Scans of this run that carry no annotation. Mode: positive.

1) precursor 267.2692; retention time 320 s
x: [172.9765,152.9522,187.9375,215.0248,230.9288,236.9480,178.1143,136.9503,218.9566,100.9855,178.9674,215.9387,157.9613,194.9091,244.9408,110.9749,160.0027,144.0473]
y: [100.0,77.0,54.9,52.2,49.6,48.7,46.9,44.2,44.2,43.4,43.4,43.4,42.5,42.5,42.5,40.7,40.7,39.8]

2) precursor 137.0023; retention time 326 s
x: [116.0038,125.0128,97.9912,133.9787,106.9992,134.9743,108.0185,109.0116,99.0144,106.9698,117.0029,114.9702,134.9467,92.0215,135.0256,107.0706,119.0036,122.9677]
y: [100.0,54.6,48.3,37.5,33.2,29.3,28.8,27.8,26.8,26.8,22.9,20.0,20.0,19.5,17.6,17.1,17.1,15.6]

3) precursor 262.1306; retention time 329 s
x: [174.9911,197.0009,219.0080,262.1322,150.0567,183.0208,183.1285,244.1167,208.0502,191.0272,118.0826,165.0047,180.1104,179.0176,243.1183,133.0339,187.1091,97.0254]
y: [100.0,85.1,73.8,68.2,63.6,62.6,62.6,62.6,61.7,60.7,54.2,54.2,52.3,49.5,49.5,47.7,47.7,45.8]

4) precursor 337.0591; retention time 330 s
x: [337.0555,187.0549,272.0764,150.9905,211.0070,109.9927,174.9772,255.1507,265.9923,155.0202,220.9948,279.0262,98.9736,307.9562,265.0784,53.9803,145.0309,156.0770]
y: [100.0,46.4,23.8,23.4,23.4,22.6,22.3,22.3,21.9,21.1,21.1,20.8,19.3,19.3,18.9,18.5,18.5,18.5]

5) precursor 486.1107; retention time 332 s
x: [206.0102,337.0543,165.9976,359.0344,291.0435,163.0587,336.0633,402.9114,193.0016,231.0199,302.0305,318.0266,295.9775,286.9928,394.7054,340.0750,274.9763,313.9995]
y: [100.0,78.2,63.0,60.5,52.1,48.7,47.9,47.9,47.1,47.1,47.1,47.1,46.2,44.5,44.5,42.8,42.0,42.0]

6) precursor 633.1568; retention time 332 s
x: [423.0773,261.0296,337.0534,243.0172,356.0333,201.0056,486.1192,543.1326,285.0334,544.1519,279.0361,505.4431,633.1544,297.0735,176.0338,424.0496,394.0103,460.4992]
y: [100.0,78.7,73.8,62.4,62.4,61.7,56.0,56.0,55.3,53.9,51.8,51.8,51.8,49.6,46.8,44.0,43.3,43.3]

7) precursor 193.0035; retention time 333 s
x: [128.9864,146.9941,134.9787,174.9921,101.0038,147.9992,193.0032,156.0023,165.0071,149.9949,100.9334,129.0398,165.0788,100.9968,151.0060,170.0217,187.9317,47.9124]
y: [100.0,35.0,27.8,27.4,24.3,22.4,21.3,20.5,20.5,19.8,19.4,19.0,18.6,18.2,17.9,17.9,17.5,16.7]

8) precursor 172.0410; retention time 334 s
x: [133.9787,115.9688,134.9420,130.0087,110.9748,134.0745,124.9762,142.9833,159.0680,98.0785,156.9641,128.9869,115.0490,125.9877,136.9431,138.9334,148.9494,73.9547]
y: [100.0,61.9,59.9,39.6,28.9,27.4,26.9,25.4,24.9,24.4,23.9,23.4,22.3,22.3,22.3,22.3,22.3,21.8]

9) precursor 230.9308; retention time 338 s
x: [229.1590,230.9288,164.9256,174.9378,142.0191,146.0002,152.0677,192.9519,132.1081,170.9620,175.9520,192.9712,199.9235,201.9483,197.0764,134.0308,131.9801,194.9101]
y: [100.0,68.8,53.1,52.3,47.7,46.1,43.8,43.8,42.2,41.4,41.4,41.4,41.4,41.4,40.6,39.1,37.5,37.5]

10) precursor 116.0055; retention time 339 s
x: [110.9748,106.9966,106.4972]
y: [100.0,90.0,88.0]

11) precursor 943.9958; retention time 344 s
x: [943.9870,486.0169,690.8873,821.2438,875.8901,705.7086,811.9283,846.6185,678.9776,755.7295,834.6470,877.8218,817.6227,844.1146,864.6714,872.0211,941.2389,807.8134]
y: [100.0,26.1,24.3,24.3,22.1,18.5,18.0,18.0,16.2,16.2,16.2,15.8,15.3,13.5,12.6,12.2,10.4,9.0]

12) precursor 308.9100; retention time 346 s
x: [276.0901,294.0996,133.0314,260.9256,250.9899,296.9362,259.0381,239.9407,290.9518,266.7907,189.0048,217.9362,221.9270,240.9184,272.8741,104.0564,150.0595,301.9336]
y: [100.0,83.7,65.1,55.8,41.3,40.7,39.5,34.3,33.1,32.6,32.0,30.8,30.8,30.8,30.8,30.2,30.2,30.2]

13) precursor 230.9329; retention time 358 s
x: [229.1548,200.9489,191.0337,214.9224,174.0601,195.9332,204.0816,184.9390,146.9114,220.9385,198.0240,224.9417,142.9616,152.0333,212.9326,152.9494,161.0280,214.0660]
y: [100.0,83.2,43.4,43.4,41.3,41.3,41.3,39.9,38.5,38.5,37.8,37.8,36.4,35.7,35.0,34.3,34.3,34.3]

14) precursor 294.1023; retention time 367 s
x: [276.1459,277.1536,258.1308,212.9171,276.9005,206.8871,126.0256,233.8368,169.9933,163.0205,224.9149,239.9562,161.9531,158.9701,267.9160,218.8916,191.9668,274.8491]
y: [100.0,73.1,68.8,62.5,46.9,42.5,40.6,40.6,39.4,38.7,38.7,36.9,35.6,32.5,32.5,31.9,31.2,31.2]

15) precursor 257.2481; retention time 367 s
x: [236.9474,218.9370,234.9600,213.9264,214.9182,239.9377,212.9210,215.9413,226.9957,236.0471,208.9549,208.0216,200.9377,231.9386,145.0477,163.9768,204.9350,110.1131]
y: [100.0,76.6,76.6,72.9,64.8,62.2,53.2,53.2,53.2,52.2,50.4,49.6,47.8,47.8,46.9,46.9,46.9,45.9]

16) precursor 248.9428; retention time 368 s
x: [172.9713,248.9393,163.9615,182.9384,162.9383,155.0276,145.9497,200.9428,217.0417,191.9509,100.9834,222.9327,146.9679,174.9324,214.9158,179.0629,212.9133,140.9190]
y: [100.0,59.9,39.0,34.6,33.5,33.0,31.9,30.8,30.8,29.7,29.1,29.1,28.6,28.6,28.6,28.0,26.9,26.4]

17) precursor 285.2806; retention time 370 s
x: [269.9169,285.2783,253.9229,215.8891,258.9136,240.9377,245.0172,260.9140,231.0534,233.8943,241.9354,206.8845,226.9275,254.9063,216.9481,223.8931,251.9301,108.9967]
y: [100.0,97.3,58.7,56.0,56.0,55.0,54.2,53.2,52.3,47.7,46.8,44.9,44.9,44.9,44.0,44.0,44.0,43.1]

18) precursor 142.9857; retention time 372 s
x: [133.9797,106.9626,88.9509,124.9740,137.0573,140.9491,125.0163]
y: [100.0,73.2,64.0,59.3,43.0,41.9,17.4]

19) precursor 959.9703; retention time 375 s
x: [959.9622,880.6583,889.3206,845.6694,790.2664,820.2349,824.7126,841.2217,792.7733,805.7624,314.0771,693.3568,852.1772,622.1277,951.6160,756.7958,946.2122,636.8335]
y: [100.0,16.3,14.9,14.5,13.8,13.8,13.1,12.8,12.1,12.1,10.6,10.3,9.9,9.6,8.2,7.4,7.4,7.1]

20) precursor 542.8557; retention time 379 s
x: [446.8613,464.8746,428.8599,453.8827,369.3896,445.3929,519.3101,393.8411,498.4887,477.8177,447.8589,399.3746,467.8704,502.3186,377.0281,467.9521,507.9958,360.0457]
y: [100.0,100.0,81.8,64.6,55.5,53.6,52.7,50.0,49.1,47.3,46.4,45.5,45.5,45.5,43.6,43.6,43.6,42.7]

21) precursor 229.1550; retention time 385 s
x: [229.1546,188.0109,200.9473,191.9386,212.9178,176.0154,128.0207,168.9612,142.0002,194.9657,192.9630,173.9291,171.9595,182.9349,130.0507,185.9765,186.9597,193.9866]
y: [100.0,48.4,31.7,29.0,27.6,26.2,25.3,24.4,23.5,23.5,23.1,21.7,20.8,20.8,20.4,20.4,20.4,19.9]

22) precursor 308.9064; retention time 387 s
x: [260.9104,276.0934,269.9403,140.0045,299.9327,283.9416,234.8997,260.9529,298.9931,208.9713,238.0438,252.0500,273.2622,247.8991,104.0565,181.9705,224.8971,248.0870]
y: [100.0,77.5,73.5,68.4,62.3,61.2,59.2,57.1,57.1,56.1,55.1,55.1,55.1,54.1,53.1,53.1,52.1,52.1]

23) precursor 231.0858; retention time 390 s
x: [212.9194,231.0824,142.0870,229.1535,184.1231,197.1378,218.9448,142.0049,209.9532,103.9936,114.0910,214.9271,174.9535,196.9368,196.9619,200.0416,219.9109,140.0091]
y: [100.0,69.9,68.3,53.7,52.1,50.4,47.1,46.3,46.3,44.7,44.7,44.7,43.9,43.9,43.9,43.9,43.9,43.1]

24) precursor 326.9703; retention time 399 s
x: [268.2777,285.2787,239.9872,264.0497,298.9965,267.2643,255.9361,203.9369,236.9526,297.9553,287.9506,310.3869,266.9242,269.0960,280.7166,140.9120,285.0083,198.0774]
y: [100.0,86.8,84.9,66.0,64.2,63.2,60.4,58.5,58.5,54.7,52.8,52.8,50.0,50.0,50.0,48.1,48.1,47.2]

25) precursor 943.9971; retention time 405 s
x: [943.9973,829.4544,752.8613,806.0897,876.8258,819.3237,890.6258,600.9102,769.9963,237.0168,689.2098,820.7247,941.9586,714.6871,633.5049,733.1222,685.9501,844.3915]
y: [100.0,15.6,13.3,13.0,12.4,11.8,11.8,10.7,10.1,9.2,9.2,9.2,7.8,7.2,6.1,6.1,5.8,4.9]

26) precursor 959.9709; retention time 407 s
x: [959.9603,676.9784,904.8808,750.3804,625.3715,732.9177,231.0895,719.7102,836.3140,819.2612,792.4542,864.2618,711.4050,749.4109,562.5857,636.9841,744.4915,702.9213]
y: [100.0,24.8,21.2,20.1,18.7,16.9,15.8,15.5,15.5,15.1,14.7,14.7,14.4,14.0,13.0,13.0,13.0,12.2]

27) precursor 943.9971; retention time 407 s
x: [943.9930,770.9563,496.1453,215.0042,872.0161,804.7352,882.7018,774.3453,829.3973,480.4858,656.4621,658.9973,812.7785,214.2408,795.8901,789.2269,583.0109,652.9912]
y: [100.0,22.6,21.4,17.3,17.3,16.9,15.0,14.7,14.7,14.3,14.3,13.9,13.9,13.5,13.5,12.8,11.3,11.3]

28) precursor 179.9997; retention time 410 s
x: [134.9412,140.9598,101.0015,137.0129,152.9559,138.0252,116.0281,146.0098,128.0004,116.9309,118.9428,133.0171,119.0599,147.0330,96.9980,138.9872,148.9881,163.9385]
y: [100.0,63.6,58.9,58.9,57.0,53.3,51.4,49.5,47.7,46.7,45.8,45.8,44.8,43.9,40.2,40.2,40.2,38.3]

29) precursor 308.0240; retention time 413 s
x: [212.0091,189.0031,221.0125,212.0542,175.0272,158.9941,135.0019,176.0127,198.0162,215.0187,269.9179,222.9683,233.9555,270.9097,143.0163,176.0311,191.0004,229.9419]
y: [100.0,41.0,36.3,27.4,23.7,21.1,20.8,19.2,18.6,18.6,18.6,18.3,18.3,18.3,18.0,18.0,18.0,18.0]

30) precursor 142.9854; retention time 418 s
x: [133.9777,115.9686,124.9756,134.0146,97.9603,142.9831,120.0212,132.9897,114.0061,96.9961,98.0036,134.9534]
y: [100.0,52.5,46.0,44.6,43.9,41.0,35.3,34.5,32.4,31.7,19.4,8.6]

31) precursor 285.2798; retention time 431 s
x: [269.9135,285.2811,261.9167,242.9067,260.9102,195.1824,235.9098,153.8414,275.1131,167.0063,200.9429,270.9178,278.9233,261.0108,192.8974,264.8940,243.9007,274.9053]
y: [100.0,89.8,83.9,72.0,67.8,54.2,54.2,52.5,52.5,49.1,49.1,49.1,49.1,48.3,46.6,45.8,44.1,44.1]

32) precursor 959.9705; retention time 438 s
x: [959.9663,176.0709,797.4400,861.8433,753.8336,957.9880,895.9231,933.0742,865.4146,178.9966,792.2083,850.6631,957.8976,927.9232,866.7551,805.0687,644.7031,947.3266]
y: [100.0,13.7,13.5,12.8,11.4,9.7,8.8,8.8,8.3,8.1,8.1,7.3,6.9,6.6,6.2,5.7,4.7,4.5]

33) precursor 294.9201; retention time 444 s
x: [276.1440,257.2473,258.1299,264.0497,236.9526,144.1078,181.1290,208.2225,260.9143,248.9442,127.0324,182.9322,198.9545,221.9390,290.9113,242.9232,125.1297,269.0536]
y: [100.0,70.9,61.7,35.2,33.2,31.1,30.6,30.6,30.6,29.6,28.6,28.1,27.1,27.1,27.1,26.0,25.5,25.5]

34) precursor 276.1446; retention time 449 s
x: [234.9506,180.9461,248.9398,198.9539,216.9377,230.9270,212.9227,237.1395,245.9677,262.1689,203.9114,233.9192,270.9787,243.9878,262.9585,174.0236,129.0513,152.9509]
y: [100.0,74.7,59.6,55.4,53.0,51.2,48.2,39.2,39.2,35.5,34.9,34.9,34.9,34.3,34.3,33.1,32.5,31.3]

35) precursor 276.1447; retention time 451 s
x: [180.9475,234.9491,134.9433,236.9477,216.9431,257.9702,198.9315,216.9696,240.9402,222.9239,214.9168,202.8987,170.9621,269.1553,235.9485,235.9922,113.0672,205.9214]
y: [100.0,97.4,45.5,44.4,40.7,40.7,38.1,37.6,34.4,32.3,30.7,28.6,28.1,28.1,26.5,26.5,25.9,25.9]

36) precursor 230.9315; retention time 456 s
x: [229.1542,212.9177,193.9700,210.1499,142.9855,196.9062,200.9482,191.9035,126.0056,158.9276,208.9263,169.0482,213.2202,184.0557,103.0384,194.0891,204.9350,192.9381]
y: [100.0,38.4,31.5,31.5,27.8,26.9,26.9,26.4,25.0,24.5,24.5,24.1,23.6,23.1,22.7,22.7,22.7,21.8]

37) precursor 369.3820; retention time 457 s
x: [354.8864,290.9010,299.9133,147.0185,249.9512,315.8383,336.8759,291.9297,284.9242,203.9595,114.1016,318.8641,105.0733,194.9128,319.8736,282.9234,343.3987,359.2447]
y: [100.0,87.7,54.1,52.4,52.4,52.4,51.7,50.0,49.2,46.7,45.9,45.9,44.3,44.3,44.3,43.4,43.4,43.4]

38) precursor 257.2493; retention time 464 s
x: [257.2475,230.9335,212.9172,149.1338,236.9484,234.9485,250.9386,164.9204,190.9896,148.0089,248.9444,172.9728,218.9373,164.0251,202.9494,233.9584,238.9621,145.1194]
y: [100.0,82.6,64.5,60.4,51.7,50.3,47.7,41.6,40.9,40.3,39.6,38.9,36.9,35.6,34.2,34.2,34.2,33.5]

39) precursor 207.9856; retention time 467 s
x: [184.9713,166.9651,175.1150,133.9824,164.9767,202.9553,132.9370,194.9170,166.0822,132.1218,138.9686,140.0021,153.9277,128.0275,131.0062,156.9703,77.0062,180.9550]
y: [100.0,89.0,74.7,63.7,63.7,63.7,62.6,62.6,61.5,58.3,58.3,57.1,57.1,54.9,54.9,53.9,52.7,52.7]

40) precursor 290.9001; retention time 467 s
x: [276.1452,230.1333,230.9284,152.0285,200.9440,269.9350,166.0387,197.8982,184.9391,289.1567,169.0533,243.8851,266.9437,267.9129,287.9168,288.9234,140.1057,245.0544]
y: [100.0,53.7,39.6,36.2,36.2,36.2,35.6,34.9,34.2,34.2,33.5,33.5,33.5,33.5,33.5,32.9,31.5,31.5]

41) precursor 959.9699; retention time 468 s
x: [959.9614,924.1097,844.5941,873.6075,828.6243,832.6484,794.7291,892.6514,952.5859,833.6359,657.7266,778.1580,878.5172,174.9747,947.1976]
y: [100.0,14.9,12.2,12.2,9.6,9.3,8.7,8.7,8.5,8.2,5.5,5.5,4.1,3.2,2.0]

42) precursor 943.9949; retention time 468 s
x: [943.9910,764.0302,683.2391,827.8115,899.5102,858.2266,890.6248,921.5117,823.5423,851.7943,879.3840,880.1569,878.6116,373.8598,492.2720,877.3150,538.5896]
y: [100.0,11.9,8.9,8.4,8.2,7.8,7.8,7.6,6.9,6.7,6.3,5.8,5.6,4.3,4.1,2.8,2.6]

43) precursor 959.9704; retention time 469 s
x: [959.9666,807.2142,815.1676,790.7252,844.2878,849.5667,874.0308,851.4229,804.6451,727.2750,778.3077,946.5183,714.5917,887.6727,698.9879,910.1116,761.0314,818.0492]
y: [100.0,11.0,9.5,8.4,8.0,8.0,8.0,7.5,6.0,5.8,5.8,5.8,5.6,5.6,4.5,3.2,3.0,3.0]

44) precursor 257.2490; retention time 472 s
x: [257.2473,252.9474,196.0753,236.9491,200.9290,222.9980,115.9746,234.9386,249.9386,159.1457,172.9675,194.9129,232.9359,181.9757,196.9536,218.0361,252.9094,176.9427]
y: [100.0,59.3,44.2,44.2,40.7,40.1,39.0,37.2,33.7,31.4,31.4,31.4,31.4,29.1,29.1,29.1,29.1,28.5]

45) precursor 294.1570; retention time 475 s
x: [276.1441,260.9124,270.9238,294.1557,225.9930,277.1468,212.1252,258.1371,269.9123,250.9376,45.9558,212.9153,112.0354,221.9153,128.1085,225.8944,230.1419,268.0106]
y: [100.0,33.7,30.7,29.4,26.1,26.1,25.1,24.8,24.8,23.3,21.8,19.9,18.7,18.4,16.9,16.9,16.6,16.6]

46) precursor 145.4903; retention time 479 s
x: [133.9809,115.9688,142.9871,124.9733,106.9615,134.9396,133.9984,93.0526,116.9726,136.9802,116.9382,125.9853,91.9832,130.0063,134.9833]
y: [100.0,87.6,79.3,61.4,38.6,36.5,34.5,32.4,32.4,32.4,31.0,31.0,30.3,28.3,10.3]

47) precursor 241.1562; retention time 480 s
x: [241.1582,153.0404,196.9339,152.9494,198.1387,198.9655,163.1093,170.9956,199.9599,224.9177,203.9565,236.8666,134.9440,138.9801,167.9120,175.0007,184.9660,217.9303]
y: [100.0,48.0,43.9,42.3,42.3,41.5,40.6,39.8,39.8,39.8,39.0,39.0,38.2,38.2,38.2,38.2,38.2,38.2]

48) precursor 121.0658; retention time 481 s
x: [121.0651,102.0435,116.9297,76.8892]
y: [100.0,50.0,42.2,36.7]

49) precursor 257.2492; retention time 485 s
x: [257.2505,234.9472,236.9530,199.9291,216.9421,170.0541,97.0686,200.9541,243.9410,212.9269,252.9519,180.0891,214.9138,218.9308,230.9387,133.9778,211.9760,223.9227]
y: [100.0,63.3,56.1,44.0,39.1,29.5,29.0,28.5,28.5,27.5,27.1,24.6,24.6,24.6,24.6,24.2,23.7,23.2]

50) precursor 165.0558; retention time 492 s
x: [142.9838,133.9789,124.9755,115.9672,88.9518,106.9628,128.9607,97.9611,146.9630,97.0705,143.9859,135.9741,134.9807,95.0471,106.9100,123.0410,154.9607,136.9430]
y: [100.0,95.1,91.7,50.4,37.9,32.7,30.9,29.3,19.6,19.3,19.0,17.4,17.1,16.5,16.5,16.2,15.9,15.6]

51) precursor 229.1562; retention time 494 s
x: [212.9271,229.1538,165.9461,157.0972,189.0374,154.9061,209.9448,212.9962,214.9484,200.9484,211.0067,217.0560,142.0852,184.9712,151.1173,178.1191,191.9665,211.9351]
y: [100.0,99.1,55.7,54.7,52.8,50.0,50.0,47.2,47.2,45.3,44.3,44.3,43.4,43.4,42.5,42.5,42.5,40.6]

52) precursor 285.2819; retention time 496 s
x: [260.9123,246.9645,270.9260,216.9418,220.9710,215.2345,217.0211,233.9645,241.9537,215.2053,261.0105,252.9220,179.9343,253.9289,220.0259,225.9033,255.9486,142.9806]
y: [100.0,65.5,62.0,48.6,48.6,46.5,45.8,45.1,44.4,42.9,42.2,40.1,39.4,38.7,38.0,38.0,36.6,35.9]

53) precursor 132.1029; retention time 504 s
x: [124.9726,115.9695,86.9087,116.9686,110.9790,130.1608,111.9534,116.9342,72.0801,88.9641,117.9321,120.9251]
y: [100.0,57.7,54.1,46.9,41.4,41.4,39.6,36.9,36.0,36.0,31.5,19.8]

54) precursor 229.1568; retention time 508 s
x: [229.1560,200.9473,144.0028,212.9182,157.1124,137.0199,159.0329,218.0450,142.1021,209.0556,156.9329,168.9835,191.0420,193.9414,107.9698,116.0667,191.9420,190.9211]
y: [100.0,92.4,76.5,76.5,68.1,52.1,50.4,50.4,46.2,45.4,42.8,42.0,42.0,42.0,41.2,41.2,41.2,40.3]

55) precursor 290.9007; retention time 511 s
x: [276.1459,230.1390,218.0594,252.9029,278.9063,147.0884,211.9449,244.2079,173.9026,111.0438,130.1152,178.8952,261.0329,248.1394,284.9374,203.0316,193.1258,230.9502]
y: [100.0,79.2,30.2,30.2,29.2,28.3,27.8,27.8,27.4,26.4,26.4,26.4,26.4,26.0,26.0,25.5,25.0,24.5]

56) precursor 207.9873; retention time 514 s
x: [184.9675,137.1340,138.9664,132.0098,166.0437,184.1177,194.9137,139.9691,182.9807,142.9830,128.9631,158.0111,164.9651,166.9566,123.0470,140.9568,198.0940,98.9747]
y: [100.0,26.7,26.7,25.2,25.2,23.8,23.8,23.3,22.3,21.4,20.9,20.9,20.9,20.9,20.4,20.4,20.4,19.9]

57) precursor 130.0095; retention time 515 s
x: [116.9319,100.7936,84.0547]
y: [100.0,37.5,33.3]

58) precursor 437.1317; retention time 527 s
x: [396.8777,379.8801,331.9012,437.1277,204.9491,205.1941,350.8692,426.8554,322.8936,327.9165,364.8766,370.8466,363.0211,234.9939,308.9097,223.9285,363.8402,318.8787]
y: [100.0,59.5,58.6,53.5,49.1,49.1,49.1,47.4,46.6,46.6,46.6,46.6,44.0,43.1,43.1,42.2,42.2,41.4]

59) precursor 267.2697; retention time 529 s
x: [218.9591,56.9380,187.8880,233.9401,216.9326,74.0179,120.9576,232.9433,239.9406,58.9286,152.9838,194.9155,136.0646,139.0082,246.9371,255.2013,234.9481,204.9547]
y: [100.0,82.8,65.5,64.4,60.9,56.3,56.3,52.9,52.9,51.7,50.6,50.6,49.4,49.4,47.1,47.1,46.0,44.8]

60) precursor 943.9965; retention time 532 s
x: [943.9897,767.1335,817.6392,702.8788,843.2993,811.6841,409.3083,609.0406,827.3704,870.6583,805.0396,837.1593]
y: [100.0,33.2,25.8,24.2,21.6,18.9,17.9,17.4,14.2,7.9,6.8,4.2]

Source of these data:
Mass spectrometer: maXis
Run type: medium control
Dose: 8 mg per 100 uL
Material: plant feed
Project: Autism MIA mouse model 20140808
Repository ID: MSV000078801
